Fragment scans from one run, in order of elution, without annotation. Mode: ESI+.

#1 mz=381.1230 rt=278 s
1) 105.036 100
2) 106.039 7
3) 114.040 38
4) 159.049 8
5) 160.047 100
6) 161.050 7
7) 197.020 8
8) 206.033 5
9) 215.028 10
10) 219.024 5
11) 259.111 8
12) 260.108 7
13) 295.094 7
14) 303.091 9

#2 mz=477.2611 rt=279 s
1) 105.036 17
2) 117.094 10
3) 163.080 100
4) 164.084 11
5) 239.134 33
6) 240.138 5

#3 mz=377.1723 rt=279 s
1) 105.037 38
2) 149.065 18
3) 154.080 9
4) 160.996 16
5) 179.007 21
6) 197.018 48
7) 197.089 18
8) 206.094 12
9) 209.074 14
10) 215.028 85
11) 258.108 100
12) 277.085 11
13) 295.093 51
14) 313.107 31

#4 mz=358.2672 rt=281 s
1) 81.072 39
2) 85.031 8
3) 95.088 78
4) 109.104 6
5) 137.136 100
6) 138.139 10
7) 144.105 16
8) 145.106 6
9) 147.120 9
10) 155.147 62
11) 161.136 6
12) 163.079 9
13) 299.192 7
14) 358.267 94

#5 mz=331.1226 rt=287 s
1) 95.087 9
2) 97.067 8
3) 105.036 27
4) 107.087 5
5) 123.083 10
6) 125.098 5
7) 141.094 6
8) 149.063 100
9) 150.066 15
10) 331.121 37

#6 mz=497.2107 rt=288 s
1) 126.025 16
2) 175.115 7
3) 201.168 13
4) 208.069 8
5) 215.184 9
6) 259.100 100
7) 260.103 15
8) 261.115 43
9) 262.118 8
10) 339.275 13
11) 377.163 10
12) 437.187 14
13) 464.293 42
14) 497.209 13

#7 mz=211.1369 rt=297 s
1) 77.040 8
2) 95.051 10
3) 105.035 100
4) 106.039 7
5) 149.062 50
6) 150.065 5

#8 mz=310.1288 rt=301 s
1) 71.014 11
2) 95.088 4
3) 100.023 12
4) 116.018 29
5) 118.034 20
6) 165.094 5
7) 166.959 100
8) 184.969 8

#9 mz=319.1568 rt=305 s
1) 97.065 3
2) 105.036 5
3) 106.039 3
4) 107.084 3
5) 116.988 3
6) 123.080 4
7) 131.091 3
8) 149.062 14
9) 150.065 6
10) 151.071 4
11) 159.120 3
12) 197.117 19
13) 199.070 3
14) 319.157 100

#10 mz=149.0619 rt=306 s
1) 77.039 24
2) 95.050 31
3) 105.036 100
4) 106.039 7
5) 149.062 15

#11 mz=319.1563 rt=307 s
1) 95.088 8
2) 97.066 4
3) 105.033 6
4) 131.085 5
5) 133.103 4
6) 135.081 4
7) 141.093 4
8) 149.062 13
9) 150.066 13
10) 151.068 8
11) 157.105 6
12) 161.098 4
13) 197.117 26
14) 319.157 100

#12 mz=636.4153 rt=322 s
1) 126.056 54
2) 138.056 26
3) 144.066 8
4) 168.067 16
5) 186.077 17
6) 204.088 100
7) 205.092 9
8) 227.129 6
9) 397.313 9
10) 415.237 4

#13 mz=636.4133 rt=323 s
1) 126.056 56
2) 138.056 24
3) 144.067 9
4) 168.067 19
5) 186.077 19
6) 204.088 100
7) 205.092 7
8) 399.330 9

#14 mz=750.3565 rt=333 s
1) 95.050 16
2) 169.101 13
3) 195.118 31
4) 211.149 17
5) 235.149 17
6) 253.160 100
7) 254.162 20
8) 313.181 84
9) 314.186 19
10) 373.201 29
11) 433.223 12
12) 575.245 19
13) 635.265 31
14) 695.290 80

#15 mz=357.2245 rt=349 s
1) 95.086 5
2) 105.033 61
3) 107.084 5
4) 109.101 4
5) 121.027 100
6) 125.096 10
7) 163.074 62
8) 179.069 63
9) 180.073 5
10) 189.110 6
11) 355.278 4
12) 357.226 4

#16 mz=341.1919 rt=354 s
1) 95.048 5
2) 95.085 8
3) 105.033 98
4) 109.101 9
5) 125.094 6
6) 133.101 5
7) 149.059 10
8) 151.111 5
9) 163.074 100
10) 164.077 9
11) 172.940 8
12) 190.957 6
13) 285.130 6
14) 341.190 41

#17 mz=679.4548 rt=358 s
1) 199.145 2
2) 227.124 1
3) 337.102 16
4) 338.107 3
5) 363.118 1
6) 365.135 26
7) 365.227 5
8) 366.136 7
9) 367.203 1
10) 437.207 1
11) 677.338 3
12) 677.433 3
13) 679.455 100

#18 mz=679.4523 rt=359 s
1) 149.057 5
2) 337.101 64
3) 338.108 18
4) 363.120 6
5) 365.133 98
6) 365.192 10
7) 365.227 29
8) 366.136 27
9) 366.231 5
10) 367.208 7
11) 679.453 100

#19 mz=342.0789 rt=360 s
1) 77.037 5
2) 95.048 5
3) 105.032 100
4) 106.036 7
5) 149.058 57
6) 150.062 5
7) 150.982 18
8) 163.074 11
9) 168.994 8
10) 195.008 9
11) 212.981 15
12) 230.991 5
13) 238.998 19
14) 283.024 21

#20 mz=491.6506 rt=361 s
1) 105.032 38
2) 149.058 61
3) 150.062 6
4) 197.010 6
5) 215.020 10
6) 267.052 6
7) 285.062 8
8) 334.093 100
9) 335.096 13
10) 371.076 12
11) 389.087 9
12) 475.102 27
13) 476.105 7

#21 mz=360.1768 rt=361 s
1) 105.033 32
2) 149.058 100
3) 150.061 14
4) 201.147 9
5) 217.142 5

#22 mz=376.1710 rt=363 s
1) 105.032 20
2) 149.058 100
3) 150.061 10

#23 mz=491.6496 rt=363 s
1) 105.032 40
2) 149.058 64
3) 150.061 7
4) 197.010 7
5) 215.020 11
6) 267.051 6
7) 285.061 10
8) 334.092 100
9) 335.096 13
10) 371.076 13
11) 389.086 10
12) 475.100 29
13) 476.104 8

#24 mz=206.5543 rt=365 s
1) 77.038 13
2) 95.050 16
3) 105.032 100
4) 106.042 6
5) 117.001 6
6) 150.982 11
7) 160.989 14
8) 179.000 32
9) 183.998 4
10) 197.009 70
11) 198.015 5

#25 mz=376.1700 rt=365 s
1) 105.032 21
2) 149.058 100
3) 150.061 10

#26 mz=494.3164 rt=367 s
1) 86.095 6
2) 104.105 20
3) 105.031 17
4) 124.998 9
5) 149.057 28
6) 184.070 100
7) 185.075 6
8) 285.060 5
9) 334.091 34
10) 335.094 4
11) 371.077 4
12) 475.098 10
13) 476.307 4
14) 494.316 17

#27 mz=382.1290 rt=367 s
1) 105.029 15
2) 135.115 14
3) 147.113 12
4) 149.058 25
5) 161.096 11
6) 161.128 11
7) 163.045 9
8) 163.072 10
9) 165.087 15
10) 178.998 10
11) 209.053 16
12) 374.227 11
13) 379.240 11
14) 382.128 100

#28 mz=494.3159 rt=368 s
1) 86.095 6
2) 104.105 20
3) 105.031 13
4) 124.998 9
5) 149.058 20
6) 184.070 100
7) 185.075 8
8) 334.094 27
9) 335.093 6
10) 371.075 5
11) 475.098 9
12) 494.317 16

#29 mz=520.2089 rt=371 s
1) 105.031 10
2) 149.057 100
3) 150.061 10
4) 184.070 6
5) 193.083 7
6) 337.121 4

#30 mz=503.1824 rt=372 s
1) 105.031 13
2) 149.057 100
3) 150.061 10

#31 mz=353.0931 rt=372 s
1) 95.084 7
2) 105.031 6
3) 109.100 7
4) 111.078 6
5) 128.141 5
6) 133.100 4
7) 149.057 10
8) 221.149 5
9) 233.074 100
10) 234.079 6
11) 296.253 10
12) 351.209 9

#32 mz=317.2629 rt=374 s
1) 105.032 39
2) 149.057 100
3) 150.061 10

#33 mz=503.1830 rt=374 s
1) 105.031 16
2) 149.057 100
3) 150.061 12
4) 501.278 5

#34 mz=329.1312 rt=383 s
1) 105.031 25
2) 119.047 40
3) 120.051 5
4) 149.056 100
5) 150.060 5
6) 163.072 61
7) 164.074 5

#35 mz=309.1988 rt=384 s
1) 123.040 12
2) 179.103 7
3) 193.118 100
4) 194.121 13

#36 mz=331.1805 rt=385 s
1) 105.031 30
2) 119.047 15
3) 149.056 100
4) 150.059 11
5) 163.072 22

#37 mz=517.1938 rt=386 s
1) 105.031 11
2) 149.056 100
3) 150.059 10
4) 193.081 7

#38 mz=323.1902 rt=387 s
1) 109.002 11
2) 136.996 100
3) 155.006 14
4) 211.068 4

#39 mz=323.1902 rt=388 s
1) 109.002 10
2) 136.996 100
3) 155.006 13

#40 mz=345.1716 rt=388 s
1) 105.031 58
2) 106.034 3
3) 163.071 42
4) 164.072 4
5) 215.038 10
6) 228.971 2
7) 233.047 15
8) 289.110 50
9) 290.114 4
10) 345.171 100

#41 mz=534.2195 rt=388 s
1) 105.030 8
2) 149.056 100
3) 150.059 11
4) 193.081 10

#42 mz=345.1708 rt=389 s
1) 105.030 100
2) 106.034 8
3) 163.071 78
4) 164.076 7
5) 215.035 10
6) 233.051 11
7) 289.111 48
8) 345.171 92

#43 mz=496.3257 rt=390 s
1) 86.094 5
2) 104.104 23
3) 124.996 6
4) 184.068 100
5) 185.072 6
6) 313.265 5
7) 478.316 4
8) 496.326 20

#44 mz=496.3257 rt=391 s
1) 86.094 5
2) 104.104 25
3) 124.996 7
4) 184.068 100
5) 185.071 6
6) 313.265 5
7) 496.326 18

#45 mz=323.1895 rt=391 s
1) 98.981 41
2) 109.002 5
3) 110.981 23
4) 136.996 46
5) 138.976 60
6) 155.006 7
7) 156.986 100
8) 213.046 6

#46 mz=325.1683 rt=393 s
1) 98.981 35
2) 110.981 16
3) 136.996 22
4) 138.975 51
5) 155.006 4
6) 156.985 100
7) 213.046 8

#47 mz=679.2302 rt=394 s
1) 337.095 100
2) 338.098 21
3) 365.125 61
4) 366.129 13

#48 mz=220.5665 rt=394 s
1) 77.038 8
2) 95.045 10
3) 105.007 4
4) 105.031 59
5) 150.979 18
6) 160.986 13
7) 168.990 6
8) 178.996 28
9) 197.007 59
10) 215.016 100
11) 216.021 11

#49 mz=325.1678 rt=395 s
1) 95.046 8
2) 98.981 39
3) 105.030 32
4) 109.003 6
5) 110.981 20
6) 136.994 41
7) 137.092 7
8) 138.975 36
9) 155.006 10
10) 156.985 100
11) 167.082 6
12) 195.074 6
13) 197.006 9
14) 215.018 18

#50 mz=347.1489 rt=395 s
1) 105.030 100
2) 106.033 47
3) 107.036 11
4) 149.056 5
5) 163.071 49
6) 164.074 41
7) 165.077 22
8) 215.018 5

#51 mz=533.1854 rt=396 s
1) 105.030 100
2) 106.033 8
3) 163.071 73
4) 164.073 7
5) 197.007 9
6) 215.016 14
7) 359.068 6
8) 362.117 70
9) 363.121 8
10) 399.098 10
11) 503.122 93
12) 504.126 30
13) 505.129 6
14) 521.132 10

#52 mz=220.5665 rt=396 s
1) 77.036 9
2) 95.046 17
3) 105.031 79
4) 106.039 4
5) 116.997 8
6) 150.980 19
7) 160.986 12
8) 168.990 10
9) 178.995 32
10) 197.006 52
11) 215.016 100

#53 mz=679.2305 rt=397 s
1) 337.095 100
2) 338.098 20
3) 365.125 62
4) 366.129 14

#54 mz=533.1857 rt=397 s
1) 105.030 96
2) 106.034 12
3) 163.070 68
4) 164.074 13
5) 178.995 8
6) 197.006 9
7) 215.016 12
8) 362.118 89
9) 363.118 12
10) 399.101 9
11) 503.123 100
12) 504.128 36
13) 521.129 12
14) 531.347 28

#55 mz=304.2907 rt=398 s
1) 81.068 5
2) 91.051 100
3) 92.055 4
4) 105.029 4
5) 212.231 99
6) 213.236 12
7) 259.163 5
8) 304.290 86

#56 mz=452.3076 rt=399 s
1) 89.057 19
2) 101.092 7
3) 107.066 6
4) 111.041 11
5) 145.117 26
6) 155.066 100
7) 156.069 9
8) 157.081 27
9) 163.128 41
10) 173.076 15
11) 217.100 17
12) 255.151 10
13) 261.124 8
14) 317.186 22

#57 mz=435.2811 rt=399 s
1) 89.057 14
2) 101.092 5
3) 107.066 8
4) 111.040 14
5) 127.073 5
6) 145.117 10
7) 155.066 100
8) 156.069 10
9) 157.081 20
10) 163.128 18
11) 173.076 12
12) 217.101 8
13) 317.186 10

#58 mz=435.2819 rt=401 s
1) 89.056 14
2) 101.093 5
3) 107.066 5
4) 111.040 13
5) 127.073 5
6) 145.118 14
7) 155.065 100
8) 156.068 10
9) 157.081 17
10) 163.127 16
11) 173.076 12
12) 217.102 6
13) 261.127 4
14) 317.187 7

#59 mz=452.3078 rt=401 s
1) 89.056 22
2) 101.091 7
3) 107.067 6
4) 111.041 14
5) 145.118 22
6) 155.065 100
7) 156.069 7
8) 157.081 22
9) 163.128 26
10) 173.074 19
11) 217.099 14
12) 255.152 12
13) 261.127 7
14) 317.188 21

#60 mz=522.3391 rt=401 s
1) 86.093 4
2) 104.103 21
3) 124.996 4
4) 184.068 100
5) 185.071 6
6) 339.279 6
7) 504.329 4
8) 522.338 19

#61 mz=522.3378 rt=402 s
1) 104.103 23
2) 124.995 6
3) 184.067 100
4) 185.070 8
5) 504.329 4
6) 522.337 24

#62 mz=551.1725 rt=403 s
1) 105.030 10
2) 149.055 100
3) 150.058 9
4) 193.079 6

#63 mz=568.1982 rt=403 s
1) 105.029 10
2) 149.054 100
3) 150.058 9
4) 193.079 10

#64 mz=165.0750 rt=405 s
1) 77.036 24
2) 95.045 32
3) 105.031 100
4) 106.034 15

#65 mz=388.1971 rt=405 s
1) 93.064 4
2) 105.029 61
3) 106.035 7
4) 123.112 5
5) 135.110 4
6) 149.056 5
7) 163.069 100
8) 164.072 15

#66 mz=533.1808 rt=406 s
1) 105.029 89
2) 149.054 9
3) 163.069 100
4) 164.073 12
5) 215.015 14
6) 301.099 28
7) 362.115 70
8) 363.118 9
9) 381.086 13
10) 399.097 48
11) 400.100 12
12) 503.119 74
13) 504.122 23
14) 521.128 28

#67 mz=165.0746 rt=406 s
1) 77.036 25
2) 95.045 36
3) 105.031 100
4) 106.034 16

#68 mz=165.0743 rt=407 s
1) 77.036 25
2) 95.045 33
3) 105.031 100
4) 106.034 14

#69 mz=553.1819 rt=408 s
1) 105.029 5
2) 106.046 3
3) 149.054 8
4) 163.069 7
5) 165.087 1
6) 227.118 2
7) 233.067 1
8) 291.187 1
9) 333.081 21
10) 334.084 4
11) 431.150 15
12) 432.155 3
13) 433.158 1
14) 553.182 100

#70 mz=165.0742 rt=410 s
1) 77.035 25
2) 95.045 36
3) 105.031 100
4) 106.034 14

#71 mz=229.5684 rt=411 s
1) 77.034 7
2) 95.043 9
3) 105.029 73
4) 160.986 16
5) 178.994 34
6) 197.004 55
7) 215.014 100
8) 216.019 5

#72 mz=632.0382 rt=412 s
1) 87.040 14
2) 89.056 64
3) 102.064 24
4) 121.060 45
5) 124.075 31
6) 133.080 100
7) 144.071 17
8) 146.087 18
9) 165.084 19
10) 177.105 51
11) 247.196 40
12) 291.221 24
13) 407.185 17
14) 451.211 22

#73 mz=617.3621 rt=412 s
1) 89.056 64
2) 102.063 25
3) 121.060 45
4) 124.075 25
5) 133.080 100
6) 147.074 17
7) 165.084 18
8) 177.105 46
9) 247.196 40
10) 291.219 28
11) 407.189 19
12) 451.212 18
13) 495.235 15
14) 539.982 24

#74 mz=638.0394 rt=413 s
1) 89.056 52
2) 102.063 23
3) 121.059 33
4) 124.075 25
5) 133.080 100
6) 144.071 37
7) 165.084 24
8) 166.084 22
9) 177.105 61
10) 247.195 57
11) 291.219 26
12) 337.191 44
13) 407.186 29
14) 451.212 32

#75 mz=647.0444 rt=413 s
1) 89.056 62
2) 102.063 18
3) 121.058 33
4) 124.075 25
5) 133.080 100
6) 144.071 21
7) 147.073 16
8) 165.084 16
9) 166.085 16
10) 177.105 42
11) 247.195 42
12) 291.220 25
13) 407.187 20
14) 451.211 22

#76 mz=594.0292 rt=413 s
1) 89.058 76
2) 102.065 27
3) 121.062 52
4) 124.078 24
5) 133.083 100
6) 144.075 20
7) 147.077 19
8) 165.088 23
9) 177.108 54
10) 247.201 52
11) 291.226 24
12) 407.197 27
13) 451.221 27
14) 495.245 21

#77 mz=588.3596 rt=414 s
1) 89.058 72
2) 102.066 26
3) 121.062 60
4) 124.078 30
5) 133.083 100
6) 146.091 17
7) 147.077 19
8) 165.088 21
9) 177.109 48
10) 247.201 49
11) 291.226 27
12) 407.196 23
13) 451.220 27
14) 495.247 19

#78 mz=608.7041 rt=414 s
1) 89.057 63
2) 102.066 23
3) 121.062 57
4) 124.079 29
5) 133.083 100
6) 144.074 28
7) 165.088 24
8) 177.109 61
9) 247.202 57
10) 291.227 30
11) 407.195 24
12) 451.220 27
13) 605.412 98
14) 606.415 59

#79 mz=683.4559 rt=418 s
1) 89.062 54
2) 102.071 21
3) 121.068 38
4) 124.085 23
5) 133.090 100
6) 147.085 18
7) 155.105 15
8) 165.096 22
9) 177.118 43
10) 247.213 60
11) 291.241 37
12) 680.422 90
13) 680.924 60
14) 681.427 33

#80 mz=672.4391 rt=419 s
1) 89.062 63
2) 121.068 30
3) 133.090 100
4) 144.082 20
5) 147.085 19
6) 165.096 18
7) 166.096 19
8) 177.118 52
9) 221.146 14
10) 247.214 71
11) 291.241 51
12) 407.217 30
13) 451.244 38
14) 495.273 23

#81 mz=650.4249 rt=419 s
1) 89.062 61
2) 121.068 31
3) 133.090 100
4) 144.082 26
5) 147.085 20
6) 149.101 15
7) 165.096 19
8) 166.096 25
9) 177.118 47
10) 247.214 71
11) 291.241 46
12) 407.217 37
13) 451.245 39
14) 495.271 26

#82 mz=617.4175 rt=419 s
1) 89.062 47
2) 102.071 21
3) 121.069 48
4) 124.084 21
5) 133.090 84
6) 147.085 18
7) 165.096 23
8) 177.118 35
9) 247.214 56
10) 248.217 12
11) 291.241 32
12) 614.381 100
13) 614.882 69
14) 615.383 34

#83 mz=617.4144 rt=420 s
1) 89.063 45
2) 102.071 18
3) 121.069 42
4) 124.085 17
5) 133.090 79
6) 144.082 10
7) 147.085 15
8) 165.097 19
9) 177.119 33
10) 247.214 47
11) 291.242 24
12) 614.382 100
13) 614.884 66
14) 615.385 31

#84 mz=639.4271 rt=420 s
1) 89.063 49
2) 102.071 18
3) 121.068 37
4) 124.085 15
5) 133.090 75
6) 147.086 16
7) 165.096 19
8) 177.118 37
9) 247.214 48
10) 291.242 29
11) 451.245 13
12) 636.395 100
13) 636.897 68
14) 637.399 34

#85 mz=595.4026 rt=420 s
1) 89.062 44
2) 102.071 15
3) 121.069 41
4) 124.085 15
5) 133.090 66
6) 147.085 15
7) 165.097 17
8) 177.118 28
9) 247.214 41
10) 291.242 22
11) 451.245 10
12) 592.368 100
13) 592.870 63
14) 593.371 30

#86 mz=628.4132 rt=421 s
1) 89.063 57
2) 121.069 39
3) 133.090 100
4) 144.082 23
5) 147.085 19
6) 165.097 19
7) 166.097 18
8) 177.118 47
9) 247.214 67
10) 291.242 42
11) 363.191 16
12) 407.217 30
13) 451.245 39
14) 495.273 27

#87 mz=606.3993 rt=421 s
1) 89.063 77
2) 121.069 54
3) 133.090 100
4) 144.082 24
5) 147.085 23
6) 165.097 22
7) 166.096 18
8) 177.118 53
9) 221.146 17
10) 247.214 80
11) 291.242 47
12) 407.217 42
13) 451.245 47
14) 495.273 33

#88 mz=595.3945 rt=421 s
1) 89.062 48
2) 102.071 13
3) 121.069 42
4) 124.085 13
5) 133.090 66
6) 147.086 16
7) 165.097 17
8) 177.119 29
9) 247.214 40
10) 291.242 20
11) 407.220 14
12) 592.368 100
13) 592.870 64
14) 593.372 31

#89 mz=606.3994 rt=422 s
1) 89.063 74
2) 121.069 47
3) 133.091 100
4) 144.083 23
5) 147.086 28
6) 149.101 19
7) 165.097 22
8) 166.096 18
9) 177.118 48
10) 247.214 75
11) 291.242 47
12) 407.218 39
13) 451.245 49
14) 495.276 35

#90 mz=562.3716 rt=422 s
1) 89.063 67
2) 121.069 47
3) 133.090 100
4) 147.085 29
5) 149.065 27
6) 177.119 39
7) 189.119 43
8) 227.136 98
9) 247.215 79
10) 291.242 46
11) 371.254 54
12) 407.218 43
13) 451.246 51
14) 495.274 33

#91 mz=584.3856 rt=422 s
1) 89.063 70
2) 121.068 44
3) 133.090 100
4) 147.085 27
5) 149.101 20
6) 165.096 23
7) 177.118 49
8) 247.214 68
9) 291.241 34
10) 407.218 34
11) 451.246 38
12) 495.271 29
13) 581.353 46
14) 582.352 19

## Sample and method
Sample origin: Homo sapiens
Mass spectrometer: maXis
Preparation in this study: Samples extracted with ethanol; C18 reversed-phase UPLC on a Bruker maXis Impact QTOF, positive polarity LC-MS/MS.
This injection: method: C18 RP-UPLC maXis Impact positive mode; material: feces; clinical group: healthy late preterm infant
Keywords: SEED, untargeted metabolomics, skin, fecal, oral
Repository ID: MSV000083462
